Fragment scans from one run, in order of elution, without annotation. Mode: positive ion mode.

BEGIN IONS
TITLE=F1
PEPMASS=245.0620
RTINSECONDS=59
72.080 100
245.061 11
END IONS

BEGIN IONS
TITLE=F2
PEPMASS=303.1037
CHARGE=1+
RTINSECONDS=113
70.065 1
86.096 1
114.091 1
128.070 1
152.070 1
167.081 1
243.132 1
271.126 1
285.122 2
303.103 100
END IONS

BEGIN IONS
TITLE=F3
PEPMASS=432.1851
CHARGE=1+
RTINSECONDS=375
263.091 50
277.105 60
305.100 77
323.111 62
337.126 89
365.119 100
365.165 52
383.129 92
397.141 78
432.188 82
END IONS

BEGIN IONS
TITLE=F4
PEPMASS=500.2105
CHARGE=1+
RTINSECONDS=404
71.990 100
345.131 49
373.166 45
405.147 68
423.159 42
433.135 47
433.195 51
451.151 84
465.157 42
465.213 45
END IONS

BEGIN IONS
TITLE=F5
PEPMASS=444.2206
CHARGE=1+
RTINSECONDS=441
299.126 46
317.137 60
331.152 47
335.110 43
335.147 58
349.163 80
363.143 44
377.157 86
395.173 100
409.185 59
END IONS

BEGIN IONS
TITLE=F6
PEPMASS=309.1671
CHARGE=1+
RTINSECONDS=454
189.090 13
189.127 11
203.105 13
217.085 12
217.121 14
231.101 12
231.136 14
249.147 13
277.142 16
309.166 100
END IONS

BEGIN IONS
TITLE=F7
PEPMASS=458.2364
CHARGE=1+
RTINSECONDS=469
72.041 61
313.141 63
331.152 67
349.163 75
359.147 61
363.181 61
377.157 78
391.174 99
409.145 75
409.192 100
END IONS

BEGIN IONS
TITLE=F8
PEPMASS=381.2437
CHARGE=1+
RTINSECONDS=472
81.069 13
93.069 12
95.085 9
105.069 7
107.085 9
109.064 8
121.100 9
133.101 9
177.126 11
381.244 100
END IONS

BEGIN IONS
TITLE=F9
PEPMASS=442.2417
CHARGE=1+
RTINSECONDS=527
73.064 66
133.100 55
301.142 61
315.157 57
333.167 58
343.151 60
347.183 59
361.162 71
375.177 73
393.190 100
END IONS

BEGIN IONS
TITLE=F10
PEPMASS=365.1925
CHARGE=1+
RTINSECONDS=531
93.069 7
123.080 8
227.143 7
255.136 8
273.147 9
287.163 8
305.173 8
315.157 8
333.168 12
365.192 100
END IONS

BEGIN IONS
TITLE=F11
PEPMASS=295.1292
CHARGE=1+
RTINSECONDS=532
81.069 36
95.085 51
109.101 40
175.111 36
203.106 44
235.168 57
250.215 37
263.162 45
277.179 68
295.126 100
END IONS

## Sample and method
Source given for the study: environmental samples
Preparation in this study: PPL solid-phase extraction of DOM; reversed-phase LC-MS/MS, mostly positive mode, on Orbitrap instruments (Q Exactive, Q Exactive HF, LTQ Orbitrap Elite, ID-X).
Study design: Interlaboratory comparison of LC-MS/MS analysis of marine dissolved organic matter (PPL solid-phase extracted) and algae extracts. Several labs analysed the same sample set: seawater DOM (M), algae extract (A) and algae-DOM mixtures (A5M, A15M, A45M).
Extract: PPL solid-phase extraction
Material: algae extract 5% in marine DOM
Method: laboratory 30
Title: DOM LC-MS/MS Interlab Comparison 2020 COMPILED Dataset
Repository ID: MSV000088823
